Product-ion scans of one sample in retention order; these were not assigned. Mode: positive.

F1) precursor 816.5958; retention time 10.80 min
95.087	8
217.156	11
391.344	5
397.330	12
460.382	13
604.509	10
633.478	7
728.191	6
760.514	16
774.506	5
782.894	7
816.596	999

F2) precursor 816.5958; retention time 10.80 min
84.090	19
96.017	13
112.120	7
126.027	6
137.129	8
185.041	33
185.077	16
186.048	9
190.142	7
203.144	16
225.110	10
233.131	8
295.168	10
295.202	9
348.321	12
376.321	10
390.335	33
441.266	12
460.375	14
461.232	8
492.291	14
622.424	7
629.470	11
632.475	7
633.426	7
654.544	18
798.581	16
816.596	999

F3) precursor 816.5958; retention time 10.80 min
79.055	182
84.020	99
95.011	53
96.018	183
112.010	174
113.021	264
126.028	64
157.043	125
185.042	346
203.048	168
204.054	71
277.178	95
316.140	60
322.123	84
374.296	63
390.334	603
391.208	50
391.338	262
392.340	81
402.331	76
418.189	62
448.337	118
492.293	147
493.301	81
493.365	66
637.537	54
655.541	88
816.591	999

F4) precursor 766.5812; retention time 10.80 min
184.070	15
452.289	35
575.471	16
679.515	46
698.410	16
734.582	38
766.580	999

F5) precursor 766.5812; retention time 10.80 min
86.097	999
125.000	503
143.119	411
184.071	353
185.039	481
185.067	15
186.076	132
216.028	210
389.307	452
457.298	362
478.389	140
498.502	191
510.395	13
515.374	119
679.530	135
729.580	97
766.582	409

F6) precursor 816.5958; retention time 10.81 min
106.050	10
390.336	9
465.188	6
563.312	5
624.468	9
643.526	5
644.373	5
750.520	6
816.596	999

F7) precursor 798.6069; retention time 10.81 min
279.225	7
361.147	6
635.424	6
798.607	999

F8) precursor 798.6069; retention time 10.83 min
86.097	6
544.192	7
629.226	7
655.453	10
674.433	9
681.094	6
721.530	10
798.608	999

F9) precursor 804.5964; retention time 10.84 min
86.093	10
185.039	18
203.051	10
307.233	6
376.321	9
391.295	9
471.242	7
625.527	12
703.519	10
705.519	9
743.171	14
747.409	8
747.513	8
749.469	6
791.152	11
804.596	999

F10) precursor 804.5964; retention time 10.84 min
66.008	30
82.038	27
84.020	18
87.100	30
112.012	23
167.027	14
184.072	80
185.039	19
227.159	11
299.234	14
331.188	10
348.282	8
349.285	15
362.305	9
366.297	8
376.320	25
394.232	14
415.258	16
495.309	26
518.300	11
522.340	19
523.301	19
616.486	10
732.539	9
733.621	25
762.440	11
772.564	15
804.596	999

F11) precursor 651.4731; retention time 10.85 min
81.069	97
133.063	84
239.160	9
369.208	29
386.179	68
617.366	20
617.479	30
636.466	79
651.474	999

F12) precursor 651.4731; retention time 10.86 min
192.996	45
208.134	41
215.104	83
259.142	99
294.194	93
300.033	19
504.377	107
521.406	211
578.405	25
593.398	6
608.301	21
633.475	29
634.466	19
651.474	999

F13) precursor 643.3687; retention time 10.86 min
301.150	11
383.226	16
403.161	11
407.235	27
408.228	20
447.229	28
643.368	999

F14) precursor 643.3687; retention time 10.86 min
91.057	330
109.102	254
181.085	210
191.002	511
192.005	161
253.014	999
319.063	904
359.235	103
405.165	261
407.228	507
441.179	287

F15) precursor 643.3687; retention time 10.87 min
290.197	13
407.227	26
447.231	6
531.244	8
643.368	999

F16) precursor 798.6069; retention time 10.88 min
287.208	6
498.301	21
640.574	7
728.484	13
741.435	8
798.605	999

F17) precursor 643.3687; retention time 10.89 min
107.023	55
192.005	30
203.067	68
245.087	41
259.132	75
261.112	41
286.232	23
295.151	31
301.151	57
407.228	620
408.188	31
408.229	196
409.223	160
431.154	72
432.149	23
475.181	36
526.882	35
531.241	110
532.241	43
543.278	32
545.297	22
587.165	39
587.305	315
588.308	63
589.318	59
598.480	25
600.378	30
643.368	999

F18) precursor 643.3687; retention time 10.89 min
88.075	999
118.974	237
190.994	551
206.023	535
234.976	347
238.028	197
245.086	386
246.083	427
274.160	755
301.160	147
306.055	234
339.178	163
407.884	201
427.176	220
521.304	123
531.453	37

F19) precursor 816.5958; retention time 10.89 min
253.110	7
409.271	9
563.386	9
773.472	7
816.596	999

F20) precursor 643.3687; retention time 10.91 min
57.069	10
107.035	6
259.109	6
407.227	15
447.221	7
628.520	10
643.368	999

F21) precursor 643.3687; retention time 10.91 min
149.093	86
172.088	20
176.111	15
237.990	10
259.127	22
260.130	77
264.118	83
295.096	26
296.109	22
301.154	111
302.162	17
321.117	83
407.230	434
408.172	7
408.233	84
408.375	14
409.222	76
410.443	7
413.193	55
431.156	28
432.158	9
476.178	40
532.245	18
571.276	30
587.305	199
588.307	96
599.385	8
643.369	999

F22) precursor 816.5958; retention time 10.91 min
203.048	20
390.334	10
560.402	9
714.456	9
727.572	10
751.504	14
772.593	13
779.563	7
782.498	11
782.561	5
807.278	6
816.595	999

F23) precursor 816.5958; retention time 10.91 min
68.994	11
107.087	11
113.020	31
126.028	24
388.319	12
390.336	21
441.236	10
502.280	13
529.255	11
536.206	7
633.480	9
634.441	7
635.487	23
727.535	19
816.596	999

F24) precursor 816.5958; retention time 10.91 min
57.032	141
66.009	57
81.030	70
81.069	99
84.090	181
96.018	78
112.047	66
113.021	374
126.030	81
138.025	41
156.041	44
169.100	124
185.040	205
186.128	45
190.131	50
311.162	49
317.173	102
377.319	93
390.336	999
391.336	233
460.368	111
475.321	109
492.291	185
622.431	228
624.425	144
654.549	54
671.455	74
816.591	828

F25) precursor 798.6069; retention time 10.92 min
617.449	37
618.532	40
619.441	29
695.474	11
733.575	57
739.468	22
753.487	15
763.550	40
768.252	14
798.608	999

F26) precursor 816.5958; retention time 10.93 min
473.404	13
759.426	8
816.594	999

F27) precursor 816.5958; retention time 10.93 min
112.012	81
113.022	39
167.081	44
184.072	33
202.044	86
225.159	16
265.158	16
333.183	28
391.340	24
492.284	22
642.486	14
654.537	24
667.284	36
757.484	9
816.596	999

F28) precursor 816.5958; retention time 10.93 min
60.081	206
82.038	357
95.010	683
112.014	60
113.021	207
114.023	67
115.025	270
121.030	167
154.086	262
157.049	551
185.040	898
203.052	184
263.176	735
390.331	999
391.333	208
392.652	133
467.373	360
477.280	284
478.382	359
480.200	135
494.313	80
499.333	215
559.432	133
568.395	65
602.281	133
622.426	704
655.548	57
816.599	918

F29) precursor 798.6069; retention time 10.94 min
146.982	89
733.583	17
741.437	16
781.621	22
798.609	999

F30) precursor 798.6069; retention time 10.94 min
57.069	769
65.995	189
86.095	385
105.069	480
472.396	43
502.249	48
680.518	62
798.614	999

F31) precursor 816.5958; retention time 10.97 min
86.096	68
126.027	72
233.067	18
316.969	38
348.995	30
580.390	39
654.547	45
816.597	999

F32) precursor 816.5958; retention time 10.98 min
111.042	86
112.050	50
131.082	22
146.978	11
164.950	54
298.170	40
390.328	21
391.332	50
471.324	26
550.331	9
598.414	69
654.529	102
816.595	999

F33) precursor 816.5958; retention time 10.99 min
184.071	47
265.196	32
346.203	29
539.155	8
639.438	9
750.514	23
816.597	999

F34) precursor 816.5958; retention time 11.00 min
57.071	143
85.064	278
109.099	405
113.020	374
146.982	405
147.080	115
158.057	180
184.068	274
185.044	253
311.291	416
316.134	122
343.084	268
390.330	425
391.336	317
392.349	125
404.346	389
405.355	145
435.325	295
474.384	255
478.280	183
479.281	196
493.256	156
536.214	122
625.266	206
631.451	108
636.546	180
654.538	264
816.604	999

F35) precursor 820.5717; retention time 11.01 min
201.164	108
203.146	70
305.190	13
338.218	29
379.245	17
420.280	48
538.430	58
820.578	999

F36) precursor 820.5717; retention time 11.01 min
145.100	258
193.099	71
196.128	192
345.189	43
346.202	177
353.188	30
446.158	88
452.143	160
564.324	83
752.528	94
775.455	140
820.580	999

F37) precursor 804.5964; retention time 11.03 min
66.007	34
68.994	38
81.030	68
81.068	31
83.042	31
85.021	49
95.011	76
96.018	86
112.013	180
113.021	191
121.100	34
157.049	35
173.043	30
185.041	331
186.046	81
202.042	42
223.133	33
281.192	33
315.240	34
376.318	538
377.323	101
446.362	71
494.309	221
495.314	103
538.371	35
566.363	34
608.411	86
804.596	999

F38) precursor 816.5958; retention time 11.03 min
112.013	36
112.051	14
126.026	33
207.114	36
229.086	7
229.159	12
235.130	8
258.134	12
283.203	43
346.252	27
390.249	18
390.338	20
397.249	22
404.348	55
405.347	15
445.270	21
476.400	14
492.292	10
511.247	12
540.299	48
555.380	13
565.482	18
635.483	14
655.527	13
672.531	38
701.451	20
758.488	25
816.596	999

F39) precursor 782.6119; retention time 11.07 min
184.072	51
375.292	14
561.374	40
603.467	28
604.384	11
620.571	25
714.421	29
725.450	35
727.479	11
727.638	8
738.280	14
782.611	999

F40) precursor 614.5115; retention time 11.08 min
245.189	10
384.346	27
403.293	15
445.252	53
573.012	10
596.555	21
614.512	999

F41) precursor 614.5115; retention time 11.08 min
86.061	335
119.083	119
149.095	318
195.114	208
225.126	200
247.223	167
323.282	25
348.283	567
546.387	41
570.360	92
614.510	999

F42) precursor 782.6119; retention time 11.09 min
369.164	8
424.386	13
527.247	15
715.273	35
725.708	8
726.532	5
764.607	30
782.611	999

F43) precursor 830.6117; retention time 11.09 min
185.077	23
201.038	30
203.142	7
373.219	12
526.155	28
605.398	11
701.564	14
744.590	13
830.610	999

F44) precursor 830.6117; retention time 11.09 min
93.068	19
184.073	22
197.126	24
201.162	39
203.146	48
221.956	13
263.137	28
402.332	67
485.298	33
518.428	14
575.306	11
605.398	10
647.506	39
649.506	28
650.541	18
669.560	27
695.460	12
742.549	17
744.543	11
773.510	27
786.527	19
830.611	999

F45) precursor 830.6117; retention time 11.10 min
145.102	18
184.073	46
459.286	8
588.259	6
605.402	37
674.485	14
681.497	28
698.529	27
741.549	12
812.584	8
830.613	999

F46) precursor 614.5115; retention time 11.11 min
70.073	999
73.063	554
600.509	577
614.512	792

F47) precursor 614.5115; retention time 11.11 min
71.086	999
73.064	624
89.060	572
95.083	807
231.136	629
280.208	90
513.522	367
513.571	32

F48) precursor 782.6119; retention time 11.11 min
69.067	16
94.066	64
97.103	20
102.090	38
146.983	20
149.096	33
197.079	49
197.165	44
362.165	53
419.273	25
581.487	20
602.555	27
603.471	18
621.564	28
695.467	26
695.529	10
697.532	133
697.896	8
698.534	14
711.572	29
727.473	34
728.575	56
782.612	999

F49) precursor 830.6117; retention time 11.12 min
241.158	48
301.197	54
313.159	28
405.277	20
561.383	14
589.415	48
603.389	15
605.392	46
650.548	23
785.503	11
787.587	15
798.549	15
812.575	24
830.611	999

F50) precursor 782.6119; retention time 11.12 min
89.059	23
201.160	33
230.197	20
415.242	29
417.293	44
538.236	31
573.369	44
624.604	12
669.478	45
725.453	19
727.466	87
747.395	55
782.612	999

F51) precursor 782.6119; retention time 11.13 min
83.086	113
89.062	33
97.100	58
142.119	28
165.070	10
172.104	81
213.070	14
375.255	22
405.275	50
417.293	20
511.316	22
515.291	6
601.454	64
603.478	69
619.473	20
649.318	7
651.455	27
666.315	20
679.530	19
693.478	22
695.521	19
697.530	72
782.612	999

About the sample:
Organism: Tunicata
MS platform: 6545 Q-TOF LC/MS
Preparation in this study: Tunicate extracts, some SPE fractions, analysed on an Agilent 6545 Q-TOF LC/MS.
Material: tunicate
Method: Agilent 6545 Q-TOF LC/MS
Title: South African Tunicate 2018 collection in Algoa Bay
